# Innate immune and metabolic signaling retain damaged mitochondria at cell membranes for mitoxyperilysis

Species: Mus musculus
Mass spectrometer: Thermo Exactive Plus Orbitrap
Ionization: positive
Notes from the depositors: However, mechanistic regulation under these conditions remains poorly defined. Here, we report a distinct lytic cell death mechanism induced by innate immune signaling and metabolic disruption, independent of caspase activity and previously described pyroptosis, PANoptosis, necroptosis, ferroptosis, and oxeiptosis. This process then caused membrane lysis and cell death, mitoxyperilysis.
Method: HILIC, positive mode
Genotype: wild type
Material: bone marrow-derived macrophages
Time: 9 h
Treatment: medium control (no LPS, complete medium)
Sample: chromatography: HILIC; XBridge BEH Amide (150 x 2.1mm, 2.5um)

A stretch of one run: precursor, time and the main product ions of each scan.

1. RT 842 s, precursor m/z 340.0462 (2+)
strong (>30%): 71.0372 73.0341
medium (5-30%): 68.6134 71.5214 88.1356 96.5599 105.0343 114.3767 123.2734 128.5185 129.4942 131.1908 149.1769 179.0410 188.7488 192.6992 194.6647 200.6183 220.7869 220.9608 262.5351 274.6886

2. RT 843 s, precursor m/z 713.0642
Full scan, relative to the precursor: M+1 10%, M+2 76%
strong (>30%): 177.0435 179.0405
medium (5-30%): 71.0370 73.0341 88.0635 181.0375 283.0487 285.0464 287.0431 338.0496 340.0468
weak (<5%): 90.0606 118.0405 262.9788 291.1969 336.0527 348.7618 522.2552

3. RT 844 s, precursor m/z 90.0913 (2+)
strong (>30%): 72.0808 90.0913
medium (5-30%): 70.0652
weak (<5%): 57.0576 58.9771 88.0043 97.0094

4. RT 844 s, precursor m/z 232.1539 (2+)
strong (>30%): 85.0284
medium (5-30%): 60.0810 173.0809 232.1541
weak (<5%): 71.0492 144.1020 174.1278

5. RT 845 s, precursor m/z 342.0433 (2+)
strong (>30%): 73.0341 91.6207 91.6238
medium (5-30%): 54.9543 62.1895 65.4234 70.0294 74.7701 94.3325 110.6518 125.6926 130.0652 136.3457 137.9380 151.0682 167.3147 177.2864 178.2851 193.4759 266.8601 277.8042 315.0502

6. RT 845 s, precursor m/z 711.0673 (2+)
strong (>30%): 177.0435 179.0406
medium (5-30%): 71.0371 88.0636 181.0379 283.0498 285.0466
weak (<5%): 52.0873 73.0342 230.0471 232.0442 264.2679 287.0443 336.0522 338.0498 340.0462

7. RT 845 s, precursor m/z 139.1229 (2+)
strong (>30%): 139.1230
medium (5-30%): 68.0496 68.9972 97.0760 98.0964 111.0077 111.0917
weak (<5%): 70.0652 72.0808 80.9478 81.0699 84.0807 93.0699 94.0651 96.0808 110.0839 116.9719 122.0965 124.0995

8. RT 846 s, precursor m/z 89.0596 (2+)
strong (>30%): 89.0597
medium (5-30%): 74.9976 87.0041 108.9585
weak (<5%): 57.1784 58.0289 61.4348 61.9741 62.5146 71.2290 72.0444 72.9371 79.9419 86.5058 93.4290 106.4789

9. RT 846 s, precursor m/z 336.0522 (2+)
strong (>30%): 71.0371 86.0963 120.0807 130.0652 233.9768
medium (5-30%): 76.9961 83.9999 91.6225 92.5258 92.5856 121.0288 137.5166 176.7491 177.0437 191.7904 216.7828 249.9709 251.0689 251.9873 277.9664 314.7408 327.3270

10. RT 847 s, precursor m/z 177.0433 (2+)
strong (>30%): 135.9263 153.9369
medium (5-30%): 94.8990 116.9719 118.9673 171.9480
weak (<5%): 59.0494 91.0539 91.6219 94.9014 119.0854 131.0855 132.7063 132.7240 140.3061 149.0231 159.0805 159.1171 166.3958 166.4672 188.5667 199.1548

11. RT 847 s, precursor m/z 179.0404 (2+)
strong (>30%): 137.9228 155.9335
medium (5-30%): 83.0603 91.6232 95.4726 96.8960 97.3647 109.0649 112.8055 115.0405 119.0854 123.0439 123.0802 133.1014 136.0216 137.0954 142.7170 151.0978 161.0959 161.1324 164.0401 165.4863

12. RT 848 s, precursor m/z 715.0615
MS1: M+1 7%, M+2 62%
strong (>30%): 177.0436 179.0406 181.0377
medium (5-30%): 71.0371 88.0636 285.0463 287.0434 340.0470
weak (<5%): 73.0342 90.0606 105.0903 183.0349 264.2684 283.0500 289.0417 338.0499 342.0439 393.0504 504.8960

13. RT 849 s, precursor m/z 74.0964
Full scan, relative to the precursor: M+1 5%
strong (>30%): 74.0964
weak (<5%): 74.0600

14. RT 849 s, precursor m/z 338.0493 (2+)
strong (>30%): 130.0652
medium (5-30%): 71.0371 73.0341 132.0808 143.0730 183.0851 217.0271 233.0220 235.0376 251.9720 296.9931
weak (<5%): 80.9478 96.9952 155.0897 177.0438 182.0813 235.9738 253.9845 260.1794 261.0165 279.0271 279.9646

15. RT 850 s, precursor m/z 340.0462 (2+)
strong (>30%): 130.0653
medium (5-30%): 71.0371 80.9478 120.0809 143.0733 206.0114 217.0273 218.0107 219.0227 257.9829
weak (<5%): 73.0340 88.2040 132.0807 158.9046 190.4571 198.0876 249.8940 253.9695 267.1145 281.9632 298.9887 329.0289

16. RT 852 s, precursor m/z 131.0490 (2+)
strong (>30%): 103.0542
medium (5-30%): 114.0914
weak (<5%): 72.0808 89.9064 95.0491 105.0448 131.0492

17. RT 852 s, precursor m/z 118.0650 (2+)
strong (>30%): 118.0651
medium (5-30%): 58.0654 76.9280 86.0964 95.0491 105.0448
weak (<5%): 59.0732 72.0808 77.0385 91.0542 100.1121 101.1199

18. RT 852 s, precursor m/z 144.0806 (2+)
strong (>30%): 144.0808
medium (5-30%): 103.0542
weak (<5%): 72.0808 84.0444 98.0601 100.1120 117.0699 126.0550 155.0603

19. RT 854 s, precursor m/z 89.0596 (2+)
strong (>30%): 89.0597
medium (5-30%): 72.9371 84.0030 87.0040 90.9476
weak (<5%): 52.1780 53.9322 54.0468 55.0545 58.8888 59.5678 62.5941 62.7400 70.9261 72.0444 72.0808 74.9976 75.6920 86.4100 86.5057 96.0093 108.9583

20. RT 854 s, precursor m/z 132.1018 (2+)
strong (>30%): 86.0964
medium (5-30%): 72.0808 90.9032 104.0576 132.1019
weak (<5%): 102.0914 108.9137 117.0573 149.9404

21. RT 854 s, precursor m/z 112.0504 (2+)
strong (>30%): 112.0505
medium (5-30%): 95.0240
weak (<5%): 69.0448 94.0399

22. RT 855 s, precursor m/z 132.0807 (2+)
strong (>30%): 86.0964
medium (5-30%): 72.0808 90.9032 104.0575 132.0808
weak (<5%): 102.0913 117.0573

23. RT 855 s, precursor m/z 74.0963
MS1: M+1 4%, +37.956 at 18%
strong (>30%): 74.0964
weak (<5%): 74.0601

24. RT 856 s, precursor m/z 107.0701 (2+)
strong (>30%): 79.0543
medium (5-30%): 89.0597
weak (<5%): 77.0386 95.0492 105.0448

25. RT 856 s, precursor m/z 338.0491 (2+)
strong (>30%): 80.9479 130.0652
medium (5-30%): 71.0371 73.0341 82.9449 155.0898 182.0815 183.0849 210.0503 217.0273 218.0108 235.0380 235.9737 255.9816 279.9646
weak (<5%): 96.7753 127.2895 152.9294 154.0861 186.1224 251.9718 296.9926

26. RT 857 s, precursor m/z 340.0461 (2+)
strong (>30%): 130.0652
medium (5-30%): 71.0371 73.0342 80.9478 82.9449 91.6230 120.0809 143.0731 166.0863 194.0115 196.0271 217.0267 257.9819 318.6993
weak (<5%): 57.0702 141.7717 191.3617 210.0496 219.0230 233.0217 237.0317 351.9849

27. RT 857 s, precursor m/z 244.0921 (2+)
strong (>30%): 112.0505
weak (<5%): 120.0809

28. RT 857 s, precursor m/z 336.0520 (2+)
strong (>30%): 71.0371 80.9479 130.0652 132.0809 210.0506 233.9768 249.9720 251.9869 277.9663
medium (5-30%): 54.5935 56.9010 73.5155 83.4759 86.0903 113.8717 130.4064 148.6622 172.0341 203.7028 206.1426 289.2877 318.1060

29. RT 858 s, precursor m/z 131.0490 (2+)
strong (>30%): 103.0542
medium (5-30%): 114.0914 131.0492
weak (<5%): 72.0808 89.9063 95.0491 105.0447

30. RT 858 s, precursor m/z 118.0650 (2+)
strong (>30%): 118.0651
medium (5-30%): 58.0654 76.9280 77.0385 95.0491 105.0447
weak (<5%): 51.0233 53.0390 59.0732 72.0808 86.0964 91.0542 100.1121

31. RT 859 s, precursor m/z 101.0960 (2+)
strong (>30%): 57.0702
medium (5-30%): 53.0026 55.0546
weak (<5%): 59.0494 59.0607 60.0446

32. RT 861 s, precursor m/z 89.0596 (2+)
strong (>30%): 87.0041 89.0597
medium (5-30%): 72.0444 72.0808 72.9371 74.9977 77.9987 84.0029 90.9477 96.0093 108.9583
weak (<5%): 59.1105 64.2242 69.1393 71.0685 72.4490 73.0620 75.4962 83.9255 85.2557 86.5056 92.0353

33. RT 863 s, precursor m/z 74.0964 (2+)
strong (>30%): 74.0965
weak (<5%): 74.0600

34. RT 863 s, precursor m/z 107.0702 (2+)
strong (>30%): 79.0543
medium (5-30%): 89.0597
weak (<5%): 63.0443 77.0386 95.0491 105.0448 107.0701

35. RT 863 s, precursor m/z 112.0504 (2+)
strong (>30%): 112.0505
medium (5-30%): 95.0240
weak (<5%): 69.0448 94.0400

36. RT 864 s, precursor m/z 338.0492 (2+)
strong (>30%): 71.0372 130.0653 155.0900 182.0815 183.0850
medium (5-30%): 73.0341 80.9478 107.0967 154.0865 154.5164 176.2997 176.6233 177.0439 194.9622 195.4847 198.1771 204.5188 220.5618 242.5743 282.6156 292.1298 340.0464

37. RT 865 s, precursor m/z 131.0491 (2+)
strong (>30%): 103.0542
weak (<5%): 72.0808 89.9064 95.0492 105.0447 114.0914 131.0492

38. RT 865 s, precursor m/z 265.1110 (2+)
strong (>30%): 122.0713
medium (5-30%): 86.0964 144.0478
weak (<5%): 81.0447 223.9980 242.0082

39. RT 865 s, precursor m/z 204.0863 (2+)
strong (>30%): 84.0444 126.0550 138.0551 144.0656
medium (5-30%): 60.0447 96.0444 97.0285 98.0601 168.0656 186.0760
weak (<5%): 61.0287 69.0335 72.0444 80.0495 81.0335 99.0441 108.0444 109.0285 116.0706 124.0396 127.0390 204.0866

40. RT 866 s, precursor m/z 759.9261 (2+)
strong (>30%): 126.0550 264.2682
medium (5-30%): 121.0284 138.0550 144.0655 167.0339 168.0655 186.0761 197.0445 204.0866 252.2682 265.2716 274.0917 282.2786
weak (<5%): 127.0389 179.0339 196.0605 232.0814 256.2631 292.1021 504.5138 520.5087

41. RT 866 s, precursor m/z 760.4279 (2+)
strong (>30%): 126.0550 264.2682
medium (5-30%): 121.0284 138.0550 144.0655 167.0339 168.0655 186.0761 197.0445 204.0866 252.2682 265.2716 274.0918 282.2787
weak (<5%): 127.0390 151.0390 179.0339 187.0795 196.0605 253.2715 283.2822 504.5136

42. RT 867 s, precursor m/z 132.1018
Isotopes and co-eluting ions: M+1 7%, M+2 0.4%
strong (>30%): 86.0964
weak (<5%): 132.1020

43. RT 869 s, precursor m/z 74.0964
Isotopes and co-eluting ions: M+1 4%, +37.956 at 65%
strong (>30%): 74.0964
weak (<5%): 74.0600

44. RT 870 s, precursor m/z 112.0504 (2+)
strong (>30%): 112.0505
medium (5-30%): 95.0240
weak (<5%): 69.0448 94.0400

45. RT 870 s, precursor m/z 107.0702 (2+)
strong (>30%): 79.0542 89.0597
medium (5-30%): 95.0491
weak (<5%): 54.7370 59.2538 59.7660 59.8703 63.0443 72.4013 82.6701 85.1820 91.0543 103.6125 116.4145 118.3921

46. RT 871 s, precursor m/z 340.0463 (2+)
strong (>30%): 71.0371 112.8959 114.8932
medium (5-30%): 54.2869 65.1057 71.0854 71.3958 73.0341 77.0610 87.0234 90.7548 96.4673 112.3638 142.6254 160.1162 175.9951 180.9988 183.9330 189.6776 239.4940 280.0772 355.6243

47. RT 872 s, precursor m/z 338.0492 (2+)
strong (>30%): 112.8958 114.8930
medium (5-30%): 71.0370 155.0894
weak (<5%): 73.0341 89.5957 111.1395 116.8910 126.3080 138.3672 154.0862 182.0808 183.0845 186.2389 213.6536 224.0600 243.7788 257.4788 260.0176 281.1895 299.3577 361.5052

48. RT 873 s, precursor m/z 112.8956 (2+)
strong (>30%): 112.8957
medium (5-30%): 70.0652 96.0808
weak (<5%): 58.0653 71.9403 72.0809 96.0273

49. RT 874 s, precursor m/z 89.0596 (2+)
strong (>30%): 87.0040 89.0597
medium (5-30%): 72.0444 72.9372 74.9976 75.4960 77.9988 90.9477 108.9583
weak (<5%): 55.9346 58.8297 63.0682 63.2718 64.5196 64.7417 67.0017 69.7332 75.4427 99.9480 104.6469

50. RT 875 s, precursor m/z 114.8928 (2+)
strong (>30%): 114.8931
weak (<5%): 70.0651 72.0808

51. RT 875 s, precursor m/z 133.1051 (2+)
strong (>30%): 87.0998
medium (5-30%): 86.0964
weak (<5%): 58.0654 72.0808 73.0842 88.0216 90.9032 91.9036 133.1054

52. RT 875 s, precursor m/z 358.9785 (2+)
strong (>30%): 91.9664
medium (5-30%): 55.9901 56.9740 93.9634
weak (<5%): 57.9881

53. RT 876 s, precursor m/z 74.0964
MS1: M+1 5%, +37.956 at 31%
strong (>30%): 74.0964
weak (<5%): 74.0601

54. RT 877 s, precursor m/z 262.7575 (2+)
strong (>30%): 112.8957 114.8931
medium (5-30%): 70.0652
weak (<5%): 86.0964

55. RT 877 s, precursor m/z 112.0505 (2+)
strong (>30%): 112.0506
medium (5-30%): 95.0240
weak (<5%): 69.0448 70.9419 70.9579 89.0020 94.0400 98.0073

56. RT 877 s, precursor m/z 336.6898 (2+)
strong (>30%): 112.8957 114.8931

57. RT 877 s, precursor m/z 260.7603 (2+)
strong (>30%): 112.8957

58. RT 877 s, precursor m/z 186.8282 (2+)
strong (>30%): 112.8957
medium (5-30%): 88.0216
weak (<5%): 83.0855 139.0586

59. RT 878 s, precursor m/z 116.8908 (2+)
strong (>30%): 116.8910
weak (<5%): 59.0494 72.0445 72.0808 73.0842

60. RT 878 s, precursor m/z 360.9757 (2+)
strong (>30%): 55.9900 91.9664 93.9634 129.0183
medium (5-30%): 56.9740 185.0811
weak (<5%): 90.2869 95.9615 104.4557 112.8958 139.0026 156.1006 157.0132 178.7529 204.3267 209.6010 218.9915 249.6434 259.5711 274.1833 332.2196 355.9868
